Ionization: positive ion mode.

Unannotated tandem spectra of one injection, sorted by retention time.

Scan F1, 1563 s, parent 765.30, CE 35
733.09 100
608.10 71
576.22 44
550.23 20
715.09 19
747.07 13
729.23 11
705.14 9
673.26 7
697.26 7

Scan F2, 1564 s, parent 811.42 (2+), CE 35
736.93 100
680.59 45
679.91 15
1165.50 14
666.26 12
722.79 12
788.30 11
788.97 9
1222.60 7
1164.60 7

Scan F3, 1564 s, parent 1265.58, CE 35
1011.95 100
1092.35 32
1006.98 5

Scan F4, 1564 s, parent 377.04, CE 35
308.98 100
308.00 29

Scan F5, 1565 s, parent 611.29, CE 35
450.17 100
399.21 80
398.28 80
449.19 66
363.20 36
579.27 36
397.22 33
362.16 25
448.18 25
366.35 16

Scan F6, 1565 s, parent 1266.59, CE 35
1216.61 100
1245.44 53
1075.70 34
1233.36 31
1246.33 16
1059.13 12
996.42 10
981.66 9
699.69 8
875.41 5

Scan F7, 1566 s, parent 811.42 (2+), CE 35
736.74 100
680.18 62
737.45 36
788.49 28
1165.54 20
722.99 19
680.90 19
666.21 14
793.71 12
1164.53 12

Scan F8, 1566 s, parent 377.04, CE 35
308.94 100
308.00 33

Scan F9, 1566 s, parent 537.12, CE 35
361.13 100

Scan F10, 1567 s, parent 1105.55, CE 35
950.78 100
1086.78 98
648.64 42
572.31 33
391.53 28
574.58 25
943.51 21
765.64 17
929.29 17
1077.89 17

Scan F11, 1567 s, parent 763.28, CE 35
745.00 100
748.56 16
745.66 9
709.19 8
701.16 8
713.05 7
665.39 7
698.59 7
731.34 7
691.39 6

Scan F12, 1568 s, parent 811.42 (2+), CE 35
736.62 100
680.47 38
679.75 20
788.14 18
737.39 16
666.07 13
1164.57 13
722.64 13
1165.57 12
1065.44 7

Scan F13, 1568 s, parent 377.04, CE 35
309.00 100
308.01 33

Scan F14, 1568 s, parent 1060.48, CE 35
928.26 100
752.32 85
734.36 12
766.22 11
590.42 11
423.30 5
884.34 5
572.30 4
451.31 4

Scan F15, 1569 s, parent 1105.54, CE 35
1089.05 100
1028.73 65
1081.39 61
1067.75 48
668.16 44
1087.06 41
1088.13 32
616.15 19
991.16 19
636.35 19

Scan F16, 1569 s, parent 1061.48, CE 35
929.28 100
753.45 81
752.29 22
735.37 14
591.41 14
928.25 11
767.23 7
717.45 6
573.30 6
911.22 6

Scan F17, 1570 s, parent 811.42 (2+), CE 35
736.90 100
680.39 51
788.51 18
1165.47 17
666.25 12
722.71 9
737.90 9
1222.58 9
1066.49 7
793.63 7

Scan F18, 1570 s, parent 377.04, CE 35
308.98 100
308.00 29

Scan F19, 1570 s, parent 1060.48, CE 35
928.27 100
752.32 97
734.29 19
766.23 14
590.34 10
423.30 8
554.22 5

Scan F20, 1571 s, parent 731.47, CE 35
693.42 100
688.79 77
709.37 47
229.13 47
692.69 34
666.46 27
687.36 23
644.69 19
661.82 19
719.69 17

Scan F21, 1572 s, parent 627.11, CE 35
229.20 100
608.52 97
581.61 96
590.27 80
587.14 60
575.91 56
573.12 49
558.07 43
587.98 34
604.50 33

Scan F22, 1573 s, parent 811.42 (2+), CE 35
736.74 100
680.46 53
737.46 29
788.51 22
1165.45 18
666.17 15
679.77 15
722.94 15
1164.49 10
793.63 9

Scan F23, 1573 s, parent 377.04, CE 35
308.98 100
308.05 39

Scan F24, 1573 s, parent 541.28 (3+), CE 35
736.48 100
491.34 10
509.80 9
525.52 5
680.05 5

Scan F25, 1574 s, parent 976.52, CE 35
929.45 100
871.01 89
758.23 75
956.61 71
812.46 56
408.79 47
742.04 40
689.77 34
858.22 32
361.16 29

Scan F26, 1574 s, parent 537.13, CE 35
361.12 100

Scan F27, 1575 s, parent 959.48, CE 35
797.25 100
621.23 31
749.42 29
635.40 24
499.04 23
941.66 16
373.30 16
317.04 13
762.71 13
779.30 13

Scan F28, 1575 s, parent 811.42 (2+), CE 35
736.64 100
680.52 37
679.78 27
788.15 19
666.11 14
737.49 14
1164.49 14
1165.49 12
723.03 10
793.19 8

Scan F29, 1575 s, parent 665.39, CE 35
471.00 100
629.06 70
453.45 60
647.17 43
643.76 34
626.78 32
488.78 26
648.75 25
335.83 14
623.17 14

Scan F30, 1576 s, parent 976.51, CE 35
957.69 100
928.48 74
572.63 35
944.38 33
508.43 33
927.84 32
534.79 31
442.10 24
961.23 23
652.18 22

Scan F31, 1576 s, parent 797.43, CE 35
756.64 100
779.20 74
665.01 58
694.93 55
562.22 53
488.88 49
621.32 43
629.30 42
743.36 41
765.31 38

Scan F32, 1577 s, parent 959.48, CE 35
900.26 100
797.20 81
945.58 47
423.37 37

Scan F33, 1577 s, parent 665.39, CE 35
471.13 100
629.14 67
453.20 27
435.26 17
618.99 16
646.95 14
611.45 13
603.33 9
433.80 8
497.84 8

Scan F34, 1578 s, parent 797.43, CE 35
629.31 100
764.59 96
739.80 55
782.77 33
371.53 28
769.25 26
336.13 26
667.29 26
455.27 25
753.41 25

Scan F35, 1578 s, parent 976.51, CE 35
799.12 100
915.68 71
695.42 49
886.27 48
701.53 42
496.07 29
788.84 23

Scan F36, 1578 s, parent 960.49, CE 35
925.91 100
945.18 75
949.12 62
553.53 61
798.48 52
879.56 48
800.13 29
916.04 29
588.02 27
423.48 27

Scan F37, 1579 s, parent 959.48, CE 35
919.04 100
736.77 24
941.53 14
923.20 9
719.38 7
440.08 7
653.32 5
635.13 4

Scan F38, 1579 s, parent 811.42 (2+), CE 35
736.77 100
680.20 45
737.47 28
1165.49 20
722.84 19
788.30 17
666.21 15
680.97 15
793.85 9
1164.53 9

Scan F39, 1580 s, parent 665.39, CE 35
471.32 100
629.16 42
453.22 38
418.75 38
554.71 38
640.14 28
647.12 20
435.40 19
245.09 15
345.04 14

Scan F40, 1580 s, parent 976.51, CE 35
952.44 100
772.60 77
830.39 77
642.31 67
488.09 34
739.57 26
535.59 12
667.33 10
914.92 9
760.53 8

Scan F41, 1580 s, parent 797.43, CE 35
769.48 100
754.99 44
712.50 44
764.10 38
730.80 32
690.53 30
594.46 18
562.29 17
694.42 17
403.17 12

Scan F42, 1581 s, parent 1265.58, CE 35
1248.79 100
890.04 35
1061.47 24
832.76 15

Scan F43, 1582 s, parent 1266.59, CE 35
1233.97 100
1223.59 63
878.48 46
856.21 35
999.61 31
1171.19 22
526.99 21
794.21 15
1145.42 12
1253.89 11

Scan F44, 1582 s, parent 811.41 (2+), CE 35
736.76 100
680.19 60
737.46 32
788.55 22
1165.56 20
722.78 15
680.97 15
666.16 14
1164.69 12
793.61 9

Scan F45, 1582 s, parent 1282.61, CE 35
1222.01 100
397.43 86

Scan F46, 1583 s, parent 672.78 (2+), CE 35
761.01 100
634.79 100
461.68 79
737.50 69
762.36 57
459.24 56
765.87 46
559.21 42
573.07 34
641.01 34

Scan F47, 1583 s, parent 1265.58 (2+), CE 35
1677.12 100
1445.15 87
1908.30 12

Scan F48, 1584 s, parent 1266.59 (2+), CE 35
1405.37 100
1244.57 70
1684.93 63
1709.77 60
1420.86 44
1013.08 44
1835.99 22
1231.82 22
1429.11 19
761.77 16

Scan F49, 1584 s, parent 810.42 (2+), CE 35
736.71 100
680.14 57
737.45 30
788.46 23
666.18 16
1165.52 15
680.90 13
722.74 11
793.30 10
1164.45 10

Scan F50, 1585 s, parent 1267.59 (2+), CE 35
1245.84 100
1234.74 71
1248.77 32
1091.72 13

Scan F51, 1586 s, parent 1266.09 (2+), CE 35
1419.37 100
1624.50 60
1709.68 38
1055.30 14
1577.16 8

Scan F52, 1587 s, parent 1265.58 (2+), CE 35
1246.55 100
1207.66 47
390.25 28

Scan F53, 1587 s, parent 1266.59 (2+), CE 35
1454.80 100
1413.13 84
1228.87 74
1502.72 74
1653.30 65
1190.61 58
1293.22 48
1517.23 36
1456.57 35
1606.91 15

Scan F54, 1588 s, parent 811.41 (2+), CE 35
736.89 100
680.16 35
788.49 21
1165.55 13
666.20 13
680.95 11
722.81 10
793.58 8
1164.61 8
1222.48 8

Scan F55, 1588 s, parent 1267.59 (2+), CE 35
1249.52 100
1451.85 76
1308.85 41
781.61 34
1833.45 29
1043.39 19
1427.63 18
1668.80 17
1711.86 17
741.43 14

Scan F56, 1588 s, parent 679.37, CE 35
647.11 100
661.14 79
629.08 67
502.85 42
457.22 40
651.01 39
657.85 39
650.09 37
643.21 36
464.02 35

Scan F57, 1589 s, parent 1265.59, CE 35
969.43 100

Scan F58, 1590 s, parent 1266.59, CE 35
1233.70 100
1251.15 96
622.99 66
1248.23 16
596.64 8

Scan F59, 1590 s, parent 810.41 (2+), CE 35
736.80 100
680.16 42
737.48 19
1165.52 17
680.93 15
788.34 14
666.21 13
722.77 11
1222.56 8
793.64 8

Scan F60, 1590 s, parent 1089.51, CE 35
1053.07 100
735.22 66
1071.36 65
927.30 52
685.19 37
717.26 33
387.23 32
406.29 31
1026.41 31
614.34 27

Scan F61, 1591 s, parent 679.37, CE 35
661.06 100
647.25 78
588.76 27
502.76 25
643.33 21
590.17 19
483.57 18
464.27 17
371.43 12
633.34 12

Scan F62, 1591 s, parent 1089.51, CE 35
735.42 100
927.22 81
573.43 64
1026.13 47
555.22 43
734.42 40
753.33 35
509.47 30
1054.13 27
572.49 27

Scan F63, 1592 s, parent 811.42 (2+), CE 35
736.78 100
680.24 58
737.45 34
788.51 19
1165.49 17
666.19 15
722.73 15
793.54 15
680.92 15
1164.56 12

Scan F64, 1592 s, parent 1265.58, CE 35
943.93 100
1117.05 98
1214.42 63
1012.36 50
1215.28 47
471.24 42
854.60 28
1131.28 14
520.19 9

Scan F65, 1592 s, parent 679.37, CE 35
647.23 100
661.24 41
665.85 36
385.45 34
633.33 26
521.96 19
648.85 19
249.81 19
446.95 19
557.52 17

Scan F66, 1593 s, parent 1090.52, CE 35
736.23 100
927.95 90
1072.47 72
574.14 58
447.17 54
470.21 52
749.27 50
555.67 43
852.17 33
389.28 28

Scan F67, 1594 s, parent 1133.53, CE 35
338.47 100
657.60 72
1101.17 28

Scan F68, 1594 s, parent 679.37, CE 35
647.26 100
667.38 77
457.23 47
660.90 38
503.05 35
590.23 30
255.23 27
285.08 26
593.22 26
628.92 25

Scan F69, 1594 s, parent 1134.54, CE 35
1037.23 100
972.46 57
608.46 32
878.18 22
760.03 9

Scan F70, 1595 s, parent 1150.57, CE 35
1107.03 100
1112.30 75
938.44 61
1114.33 52
940.78 46
1133.70 42

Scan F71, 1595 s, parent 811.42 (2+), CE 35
736.74 100
680.21 60
737.48 40
788.49 24
1165.50 23
723.03 20
680.88 18
666.21 17
1222.53 10
793.97 9

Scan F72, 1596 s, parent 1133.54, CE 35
986.15 100
389.33 71
696.95 69
935.05 39

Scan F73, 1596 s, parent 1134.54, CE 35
1088.10 100
1042.81 40
1101.45 36
1098.75 25
1102.49 11

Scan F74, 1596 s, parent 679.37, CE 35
647.22 100
590.56 33
661.31 29
364.12 27
522.29 24
577.24 24
641.42 23
649.21 23
429.39 19
249.43 19

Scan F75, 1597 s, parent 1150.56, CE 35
1105.96 100
868.06 75
661.46 28
970.99 21
1133.54 13
1073.55 10

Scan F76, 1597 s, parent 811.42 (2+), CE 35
736.73 100
680.22 54
737.44 27
788.44 22
666.41 20
722.92 18
681.08 18
1165.48 15
1222.57 12
793.69 11

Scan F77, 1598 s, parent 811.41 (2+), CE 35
736.91 100
680.46 58
722.70 15
1165.61 13
1164.81 11
666.18 11
1222.63 10
788.27 10
789.03 9
737.94 8

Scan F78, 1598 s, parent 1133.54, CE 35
1085.44 100
685.59 45
1118.72 35
1115.64 20
966.86 12
1113.79 11
1120.68 7

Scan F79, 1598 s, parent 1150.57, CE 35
1106.86 100
1133.14 41
1014.88 27
1133.75 24
783.13 23
1108.01 23
519.62 21
1096.54 19
339.34 17
1132.50 14

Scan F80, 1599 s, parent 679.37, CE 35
647.12 100
666.07 67
656.18 64
617.76 35
517.40 32
661.23 31
629.24 28
627.57 27
624.56 25
500.85 24

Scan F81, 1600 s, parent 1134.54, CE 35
907.63 100
1036.41 65
1112.52 60
696.51 48
537.24 43
668.03 41
989.55 18
1117.61 8
549.28 8

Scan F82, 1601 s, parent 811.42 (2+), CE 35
736.76 100
680.25 54
737.44 32
788.49 24
722.97 16
1165.54 16
666.26 15
681.07 13
1164.58 8
793.58 8

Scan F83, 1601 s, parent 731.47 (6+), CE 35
831.90 100
799.27 50
826.30 45
828.28 23
793.69 22
795.60 18
693.19 14
838.67 14
688.91 13
950.32 12

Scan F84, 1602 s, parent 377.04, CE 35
308.97 100
307.97 32

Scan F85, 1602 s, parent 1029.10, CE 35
1005.38 100
1001.09 74
1008.04 62
1010.12 54
989.88 50
1012.78 46
992.76 34
996.43 34
993.36 29
990.56 29

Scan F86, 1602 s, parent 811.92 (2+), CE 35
737.53 100
680.95 55
736.79 52
789.01 28
1166.50 23
680.14 23
723.16 18
666.79 17
1165.53 12
1223.59 10

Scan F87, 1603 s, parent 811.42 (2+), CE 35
736.76 100
680.18 56
737.47 34
1165.59 20
723.06 20
788.32 19
680.93 17
666.23 17
793.53 13
1066.53 9

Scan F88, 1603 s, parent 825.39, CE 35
735.01 100
806.46 90
597.49 73
734.08 65
751.36 63
809.04 56
731.71 38
796.32 28
773.22 26
629.28 23

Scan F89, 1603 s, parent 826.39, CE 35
752.24 100
791.63 71
743.58 62
686.01 57
687.96 47
753.07 47
695.59 43
453.17 42
808.48 41
809.26 40

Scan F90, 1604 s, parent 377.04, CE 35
308.96 100
307.94 32

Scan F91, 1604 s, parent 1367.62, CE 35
1312.91 100
845.65 5

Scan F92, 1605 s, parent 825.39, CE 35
734.31 100
800.14 20
789.18 20
808.15 19
598.98 13
794.76 13
796.64 12
743.60 12
703.66 10
645.32 9

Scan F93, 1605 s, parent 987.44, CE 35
580.08 100
791.62 93
806.37 75
720.53 58
805.48 58
530.64 46
951.06 37
952.28 30
618.12 30
943.87 27

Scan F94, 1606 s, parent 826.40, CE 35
759.76 100
695.91 96
700.61 85
744.28 71
280.20 62
731.40 53
795.82 42
794.36 34
744.95 33
807.86 33

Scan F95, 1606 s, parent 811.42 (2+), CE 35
737.03 100
680.20 57
736.42 33
1165.54 20
722.87 20
788.32 19
680.97 17
666.13 14
1164.51 11
1222.50 10

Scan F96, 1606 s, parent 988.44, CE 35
970.09 100
926.44 69
637.98 62
680.48 47
747.36 42
810.48 37
649.57 22
831.44 11

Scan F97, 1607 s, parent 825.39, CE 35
782.20 100
800.22 52
709.41 41
802.85 40
663.15 37
793.41 35
809.21 33
778.94 31
731.16 30
779.75 28

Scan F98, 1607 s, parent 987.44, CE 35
919.90 100
868.36 43
649.65 22
903.29 22
677.61 20
732.69 18
969.80 14
759.52 13
921.77 10
952.55 5

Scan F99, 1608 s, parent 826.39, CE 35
752.54 100
731.60 72
750.69 41
807.43 38
694.87 36
686.82 32
737.18 30
664.38 28
678.21 26
808.36 26

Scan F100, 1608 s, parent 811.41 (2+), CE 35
736.72 100
680.19 48
737.46 32
788.47 19
680.91 18
1165.57 16
666.17 12
722.78 12
793.52 11
1164.64 9
